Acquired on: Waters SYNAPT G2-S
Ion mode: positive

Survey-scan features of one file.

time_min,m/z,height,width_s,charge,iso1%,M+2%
7.94,244.639,2.7e2,1,-,-,-
7.95,477.251,4.7e2,3,-,-,-
7.95,256.096,2.8e2,2,-,-,-
7.95,296.086,2.6e2,4,-,-,-
7.96,171.149,2.9e2,4,-,-,-
7.96,634.312,2.8e2,3,-,-,-
7.96,503.271,3.5e2,1,-,-,-
7.96,325.207,3.7e2,2,-,-,-
7.96,432.200,3.7e2,4,-,-,-
7.96,478.262,3.3e2,2,-,-,-
7.99,564.351,4.1e2,4,-,-,-
7.99,388.172,3.5e2,7,-,-,-
7.99,478.257,2.8e2,2,-,-,-
8.00,444.245,2.9e2,2,-,-,-
8.00,274.176,2.8e2,1,-,-,-
8.00,274.677,3.3e2,1,-,-,-
8.00,194.115,2.7e2,3,-,-,-
8.01,147.009,3.6e2,5,-,-,-
8.01,244.640,3.8e2,1,-,-,-
8.02,298.105,2.8e2,4,-,-,-
8.02,449.250,3.3e2,1,-,-,-
8.05,98.975,2.6e2,1,-,-,-
8.06,503.283,2.6e2,4,-,-,-
8.06,258.112,3.4e2,2,-,-,-
8.06,478.257,3.2e2,1,-,-,-
8.07,325.208,2.6e2,1,-,-,-
8.07,171.148,3.3e2,4,-,-,-
8.08,449.244,3.8e2,1,-,-,-
8.08,279.089,2.7e2,2,-,-,-
8.09,292.136,3.0e2,1,-,-,-
8.10,361.175,2.9e2,1,-,-,-
8.10,147.010,2.8e2,1,-,-,-
8.10,216.065,2.5e2,4,-,-,-
8.10,489.251,2.6e2,2,-,-,-
8.12,147.008,2.5e2,3,-,-,-
8.13,571.308,2.7e2,1,-,-,-
8.14,111.091,3.0e2,1,-,-,-
8.14,432.201,2.9e2,1,-,-,-
8.16,388.173,3.5e2,4,-,-,-
8.16,325.209,3.6e2,3,-,-,-
8.16,503.282,3.2e2,1,-,-,-
8.16,492.280,2.5e2,1,-,-,-
8.16,331.211,3.6e2,1,-,-,-
8.16,298.104,3.1e2,2,-,-,-
8.16,171.148,2.8e2,1,-,-,-
8.17,258.112,3.4e2,4,-,-,-
8.21,292.137,3.9e2,2,-,-,-
8.21,464.240,2.9e2,3,-,-,-
8.22,244.639,3.4e2,3,2,31,-
8.22,461.225,2.6e2,1,-,-,-
8.22,331.209,3.9e2,1,-,-,-
8.22,274.179,3.4e2,1,2,47,-
8.23,493.271,2.7e2,2,-,-,-
8.24,216.065,2.6e2,2,-,-,-
8.24,359.159,3.0e2,2,-,-,-
8.24,296.088,3.2e2,2,-,-,-
8.24,529.292,2.7e2,2,-,-,-
8.25,463.236,3.0e2,1,-,-,-
8.25,634.305,2.6e2,1,1,22,-
8.25,576.323,2.8e2,3,-,-,-
8.26,268.178,2.6e2,1,-,-,-
8.26,274.178,4.3e2,1,-,-,-
8.27,489.255,3.2e2,5,-,-,-
8.27,98.974,3.6e2,1,-,-,-
8.27,244.639,3.2e2,4,-,-,-
8.27,444.246,2.7e2,3,-,-,-
8.28,558.314,3.7e2,3,-,-,-
8.28,171.112,2.6e2,3,-,-,-
8.28,258.110,2.8e2,5,-,-,-
8.29,298.104,4.2e2,3,-,-,-
8.29,279.090,3.1e2,2,-,-,-
8.29,464.242,2.7e2,2,-,-,-
8.30,331.207,3.0e2,2,-,-,-
8.30,449.249,2.7e2,5,-,-,-
8.31,608.377,4.8e2,3,-,-,-
8.31,325.206,3.1e2,2,-,-,-
8.31,432.199,3.9e2,3,-,-,-
8.32,170.126,3.4e2,2,-,-,-
8.32,444.247,3.4e2,2,-,-,-
8.32,279.087,2.5e2,2,-,-,-
8.33,331.211,4.0e2,2,-,-,-
8.33,171.148,3.1e2,2,-,-,-
8.33,503.271,2.6e2,1,-,-,-
8.33,308.704,3.3e2,1,-,-,-
8.33,493.277,2.9e2,1,-,-,-
8.34,513.304,3.3e2,3,-,-,-
8.34,59.061,2.8e2,4,-,-,-
8.34,361.173,4.2e2,2,-,-,-
8.34,388.177,3.9e2,2,-,-,-
8.34,388.174,4.3e2,6,-,-,-
8.34,514.283,3.0e2,2,-,-,-
8.35,514.289,3.7e2,1,-,-,-
8.35,229.049,4.9e2,1,-,-,-
8.35,244.639,2.5e2,2,-,-,-
8.36,274.173,2.8e2,5,-,-,-
8.36,268.174,3.3e2,1,-,-,-
8.37,147.010,3.2e2,2,-,-,-
8.37,111.091,4.5e2,3,-,-,-
8.37,331.206,3.1e2,1,-,-,-
8.38,274.177,3.6e2,4,2,56,-
8.38,478.258,3.1e2,2,-,-,-
8.38,608.372,2.7e2,2,-,-,-
8.39,325.151,2.9e2,1,-,-,-
8.40,493.274,3.0e2,3,-,-,-
8.40,449.249,2.6e2,6,-,-,-
8.43,303.063,2.7e2,3,-,-,-
8.43,296.091,3.4e2,4,-,-,-
8.43,325.207,3.5e2,5,-,-,-
8.45,529.298,2.8e2,6,-,-,-
8.45,571.312,2.7e2,2,1,24,-
8.45,298.104,4.3e2,2,-,-,-
8.45,432.197,3.2e2,2,-,-,-
8.45,448.255,3.2e2,4,-,-,-
8.46,171.149,2.6e2,2,-,-,-
8.47,258.111,3.8e2,5,-,-,-
8.47,447.266,5.0e2,5,-,-,-
8.47,449.243,4.4e2,2,1,23,-
8.48,444.244,2.7e2,6,-,-,-
8.48,558.313,3.3e2,2,-,-,-
8.48,365.146,3.1e2,2,-,-,-
8.49,325.155,3.3e2,7,-,-,-
8.49,194.115,2.9e2,2,-,-,-
8.49,503.283,2.5e2,2,-,-,-
8.50,489.255,3.5e2,4,-,-,-
8.50,98.975,3.5e2,1,-,-,-
8.50,571.308,2.6e2,1,-,-,-
8.50,216.067,3.3e2,1,-,-,-
8.51,463.246,3.5e2,2,-,-,-
8.51,244.640,2.9e2,1,-,-,-
8.52,361.177,3.9e2,1,-,-,-
8.52,576.325,2.6e2,3,-,-,-
8.52,576.319,3.8e2,2,-,-,-
8.52,503.269,3.7e2,2,-,-,-
8.52,147.009,2.9e2,4,-,-,-
8.53,571.311,2.5e2,2,-,-,-
8.54,634.307,3.7e2,3,1,30,-
8.55,296.090,3.4e2,1,-,-,-
8.55,432.198,3.4e2,3,-,-,-
8.55,478.258,2.9e2,2,-,-,-
8.55,303.065,2.6e2,1,-,-,-
8.56,503.274,4.2e2,1,-,-,-
8.56,513.308,2.6e2,2,-,-,-
8.56,361.178,2.8e2,2,-,-,-
8.57,111.091,3.3e2,4,-,-,-
8.58,331.213,3.5e2,2,-,-,-
8.58,449.253,3.0e2,2,-,-,-
8.58,514.284,2.7e2,1,1,37,-
8.59,387.192,3.6e2,1,1,29,-
8.59,576.324,2.9e2,1,-,-,-
8.60,325.153,3.0e2,3,-,-,-
8.61,652.401,3.1e2,6,-,-,-
8.61,444.244,2.5e2,3,-,-,-
8.62,652.409,3.5e2,4,-,-,-
8.62,361.174,3.4e2,6,-,-,-
8.62,171.148,3.2e2,3,-,-,-
8.62,388.174,5.0e2,5,-,-,-
8.62,331.206,2.6e2,3,-,-,-
8.66,503.271,3.7e2,4,-,-,-
8.66,170.127,3.3e2,7,-,-,-
8.66,478.252,2.9e2,3,-,-,-
8.66,111.091,4.6e2,1,-,-,-
8.66,493.274,3.6e2,4,-,-,-
8.67,325.156,3.3e2,2,-,-,-
8.68,513.303,3.3e2,2,1,49,-
8.68,298.104,3.2e2,5,-,-,-
8.68,576.321,2.5e2,2,-,-,-
8.69,229.048,4.4e2,1,-,-,-
8.69,478.259,3.2e2,1,-,-,-
8.69,449.249,4.1e2,2,-,-,-
8.70,558.313,3.4e2,6,-,-,-
8.70,274.176,4.2e2,2,-,-,-
8.70,258.115,4.7e2,2,-,-,-
8.70,331.212,4.0e2,2,2,49,-
8.70,361.176,3.2e2,1,-,-,-
8.71,331.207,3.8e2,3,2,50,-
8.71,493.271,3.3e2,2,-,-,-
8.71,576.318,2.6e2,3,-,-,-
8.71,432.199,3.9e2,3,-,-,-
8.71,359.157,3.0e2,1,-,-,-
8.71,464.238,2.8e2,1,-,-,-
8.72,170.128,3.3e2,1,-,-,-
8.72,634.308,3.0e2,4,-,-,-
8.73,388.174,4.1e2,4,-,-,-
8.74,433.232,3.1e2,1,-,-,-
8.75,387.191,2.7e2,2,-,-,-
8.75,447.267,5.1e2,2,-,-,-
8.75,325.208,3.8e2,2,-,-,-
8.76,238.640,2.9e2,2,-,-,-
8.76,576.324,2.7e2,2,-,-,-
8.76,274.177,4.3e2,2,2,38,-
8.76,298.106,3.4e2,2,-,-,-
8.76,493.271,3.2e2,2,-,-,-
8.76,514.290,3.2e2,1,-,-,-
8.76,388.175,4.4e2,2,-,-,-
8.76,444.249,3.2e2,4,-,-,-
8.76,652.322,2.8e2,3,-,-,-
8.77,387.187,3.0e2,2,-,-,-
8.77,449.263,2.7e2,2,-,-,-
8.78,331.710,2.8e2,2,2,37,-
8.78,489.256,3.8e2,2,-,-,-
8.78,464.244,3.1e2,2,1,45,-
8.79,634.308,3.4e2,5,-,-,-
8.80,258.112,3.1e2,1,-,-,-
8.80,576.320,2.6e2,3,-,-,-
8.81,432.198,4.0e2,6,-,-,-
8.81,503.274,3.8e2,3,-,-,-
8.81,361.172,2.6e2,5,-,-,-
8.82,331.210,3.7e2,2,-,-,-
8.82,444.243,3.4e2,6,-,-,-
8.83,558.314,4.9e2,4,1,38,-
8.83,59.060,2.6e2,3,-,-,-
8.84,147.010,3.5e2,3,-,-,-
8.84,325.207,3.2e2,4,-,-,-
8.84,325.153,3.0e2,3,-,-,-
8.88,634.315,3.4e2,1,-,-,-
8.88,444.248,3.0e2,3,-,-,-
8.88,274.176,3.7e2,4,-,-,-
8.89,489.257,3.7e2,3,-,-,-
8.89,229.046,3.0e2,1,-,-,-
8.89,493.273,2.8e2,5,-,-,-
8.89,449.241,2.9e2,2,-,-,-
8.90,258.113,3.5e2,1,-,-,-
8.91,244.640,3.8e2,1,-,-,-
8.91,170.127,4.2e2,2,-,-,-
8.91,325.154,3.3e2,2,-,-,-
8.91,325.209,2.6e2,2,-,-,-
8.92,387.191,3.8e2,3,-,-,-
8.92,279.090,3.4e2,2,-,-,-
8.92,696.427,3.2e2,1,-,-,-
8.93,331.208,4.3e2,4,-,-,-
8.93,576.326,3.4e2,2,-,-,-
8.93,268.177,2.6e2,2,-,-,-
8.94,216.065,2.7e2,1,-,-,-
8.95,448.260,2.7e2,1,-,-,-
8.95,503.275,3.4e2,2,-,-,-
8.96,111.091,4.4e2,2,-,-,-
8.96,514.287,3.7e2,1,-,-,-
8.96,331.712,2.9e2,2,-,-,-
8.96,576.322,2.7e2,3,-,-,-
8.97,492.279,4.6e2,1,-,-,-
8.97,513.304,3.6e2,1,-,-,-
8.97,325.211,2.7e2,1,-,-,-
8.97,493.270,2.8e2,1,-,-,-
8.97,205.159,2.6e2,2,-,-,-
8.98,432.197,4.6e2,1,-,-,-
8.98,388.175,3.8e2,4,-,-,-
8.99,129.101,3.0e2,1,-,-,-
8.99,309.209,2.7e2,2,-,-,-
9.00,493.274,2.9e2,1,-,-,-
9.01,634.313,3.0e2,3,-,-,-
9.01,449.247,3.9e2,6,-,-,-
9.02,244.639,2.6e2,1,-,-,-
9.02,634.307,3.4e2,6,-,-,-
9.03,229.046,3.9e2,2,-,-,-
9.03,388.172,3.9e2,2,-,-,-
9.04,325.207,3.7e2,5,-,-,-
9.04,432.203,3.2e2,4,-,-,-
9.04,147.009,3.1e2,1,-,-,-
9.04,171.147,2.8e2,6,-,-,-
9.06,98.975,3.2e2,4,-,-,-
9.08,463.242,5.0e2,3,-,-,-
9.08,489.256,4.0e2,2,-,-,-
9.08,444.249,2.9e2,3,-,-,-
9.09,244.640,3.2e2,4,-,-,-
9.09,444.244,3.1e2,2,-,-,-
9.09,279.090,2.7e2,3,-,-,-
9.11,448.244,4.0e2,2,-,-,-
9.12,489.252,3.0e2,1,-,-,-
9.12,388.170,3.0e2,2,-,-,-
9.13,331.208,3.8e2,1,-,-,-
9.14,170.128,2.9e2,2,-,-,-
9.15,274.175,3.8e2,1,-,-,-
9.15,503.275,2.7e2,2,-,-,-
9.15,448.250,5.0e2,1,-,-,-
9.16,448.245,3.4e2,1,-,-,-
9.18,492.280,3.2e2,1,-,-,-
9.18,111.091,3.1e2,1,-,-,-
9.19,448.248,5.1e2,1,-,-,-
9.19,477.253,3.3e2,1,-,-,-
9.19,503.269,3.1e2,3,-,-,-
9.19,463.238,4.2e2,2,-,-,-
9.19,360.189,2.9e2,1,-,-,-
9.19,388.174,2.6e2,2,1,22,-
9.21,274.178,2.9e2,1,-,-,-
9.23,171.148,3.5e2,1,-,-,-
9.23,325.207,3.4e2,1,-,-,-
9.24,492.276,4.1e2,1,-,-,-
9.30,449.245,3.4e2,3,-,-,-
9.31,274.176,3.2e2,5,-,-,-
9.31,387.190,2.8e2,4,-,-,-
9.31,171.149,2.9e2,5,-,-,-
9.31,489.255,3.9e2,4,1,46,-
9.31,493.274,3.2e2,1,-,-,-
9.32,229.048,2.9e2,2,-,-,-
9.33,388.174,3.2e2,2,-,-,-
9.34,493.279,3.3e2,1,-,-,-
9.34,503.272,2.9e2,5,-,-,-
9.34,98.975,3.3e2,2,-,-,-
9.34,308.706,2.8e2,6,-,-,-
9.34,325.153,2.7e2,2,-,-,-
9.34,325.209,2.6e2,3,-,-,-
9.35,477.261,3.2e2,2,-,-,-
9.35,513.305,2.9e2,3,-,-,-
9.36,432.200,4.5e2,2,-,-,-
9.36,274.176,3.5e2,2,-,-,-
9.36,221.026,2.6e2,4,-,-,-
9.37,331.711,3.7e2,1,-,-,-
9.37,634.307,4.6e2,2,-,-,-
9.38,268.176,2.6e2,2,-,-,-
9.38,493.271,3.7e2,2,-,-,-
9.39,388.175,3.2e2,3,-,-,-
9.39,244.639,3.3e2,1,-,-,-
9.40,331.209,5.1e2,2,-,-,-
9.42,325.154,3.8e2,1,-,-,-
9.42,449.251,3.5e2,2,-,-,-
9.42,513.304,3.1e2,2,-,-,-
9.42,388.173,2.7e2,2,-,-,-
9.43,432.196,4.0e2,2,-,-,-
9.43,111.091,3.7e2,1,-,-,-
9.43,503.272,3.1e2,2,-,-,-
9.43,514.287,3.5e2,2,-,-,-
9.44,331.216,2.6e2,1,-,-,-
9.44,448.254,3.6e2,1,-,-,-
9.44,308.702,2.7e2,2,-,-,-
9.45,634.310,3.3e2,2,-,-,-
9.46,387.192,3.6e2,2,-,-,-
9.47,477.259,3.7e2,2,-,-,-
9.48,244.640,3.4e2,2,-,-,-
9.48,576.327,2.8e2,1,-,-,-
9.49,98.975,2.8e2,8,-,-,-
9.49,463.242,3.7e2,5,-,-,-
9.49,308.707,3.3e2,1,-,-,-
9.49,432.193,2.8e2,3,1,34,-
9.52,111.091,4.4e2,3,-,-,-
9.52,432.200,3.8e2,3,1,26,-
9.52,171.148,3.2e2,3,-,-,-
9.52,571.308,3.4e2,3,-,-,-
9.52,221.027,2.8e2,5,-,-,-
9.52,274.174,3.9e2,3,-,-,-
9.53,514.289,3.7e2,4,-,-,-
9.53,268.177,3.2e2,2,-,-,-
9.54,493.273,4.2e2,2,-,-,-
9.54,147.009,3.0e2,2,-,-,-
9.54,432.192,3.7e2,2,-,-,-
9.55,308.704,3.7e2,2,-,-,-
9.55,325.153,3.6e2,2,-,-,-
9.55,221.026,3.4e2,2,-,-,-
9.55,461.223,2.5e2,6,-,-,-
9.56,98.975,2.8e2,6,-,-,-
9.56,365.146,2.7e2,4,-,-,-
9.57,291.131,4.5e2,2,-,-,-
9.57,571.314,2.7e2,1,-,-,-
9.57,388.174,3.7e2,1,-,-,-
9.57,274.677,2.9e2,2,-,-,-
9.57,325.210,4.0e2,2,-,-,-
9.58,503.268,3.8e2,1,-,-,-
9.58,489.255,2.7e2,2,-,-,-
9.59,205.159,2.7e2,2,-,-,-
9.59,447.264,4.7e2,2,-,-,-
9.60,147.010,3.3e2,1,-,-,-
9.60,576.321,3.3e2,2,-,-,-
9.60,221.028,2.8e2,2,-,-,-
9.61,463.241,3.8e2,3,-,-,-
9.61,432.202,3.6e2,1,-,-,-
9.61,245.063,2.5e2,3,-,-,-
9.62,129.101,3.0e2,2,-,-,-
9.62,229.048,4.2e2,4,-,-,-
9.63,111.091,4.3e2,1,-,-,-
9.63,331.710,3.5e2,3,-,-,-
9.63,635.309,3.1e2,3,-,-,-
9.63,245.141,3.4e2,1,-,-,-
9.64,221.025,2.6e2,2,-,-,-
9.65,360.192,2.8e2,3,-,-,-
9.65,572.310,2.6e2,1,-,-,-
9.65,388.173,4.8e2,1,-,-,-
9.67,175.623,3.2e2,1,-,-,-
9.68,205.159,3.7e2,2,-,-,-
9.68,558.313,4.8e2,6,-,-,-
9.69,244.638,4.5e2,2,-,-,-
9.69,499.286,2.7e2,1,-,-,-
9.70,432.199,4.0e2,2,-,-,-
9.70,139.121,3.1e2,2,-,-,-
9.70,514.293,2.5e2,3,-,-,-
9.71,308.705,2.8e2,6,-,-,-
9.74,365.150,2.9e2,2,-,-,-
9.74,634.301,2.9e2,3,-,-,-
9.75,325.208,4.3e2,2,-,-,-
9.75,492.270,4.1e2,2,-,-,-
9.75,245.063,2.7e2,2,-,-,-
9.75,274.176,5.0e2,2,-,-,-
9.76,171.149,3.3e2,2,-,-,-
9.76,170.127,2.9e2,4,-,-,-
9.77,447.266,3.7e2,1,-,-,-
9.77,503.267,3.3e2,2,-,-,-
9.77,147.009,2.9e2,4,-,-,-
9.78,388.172,2.8e2,2,-,-,-
9.78,463.246,2.6e2,1,-,-,-
9.79,331.710,4.1e2,2,2,21,-
9.79,514.289,4.0e2,3,-,-,-
9.80,308.704,3.2e2,2,-,-,-
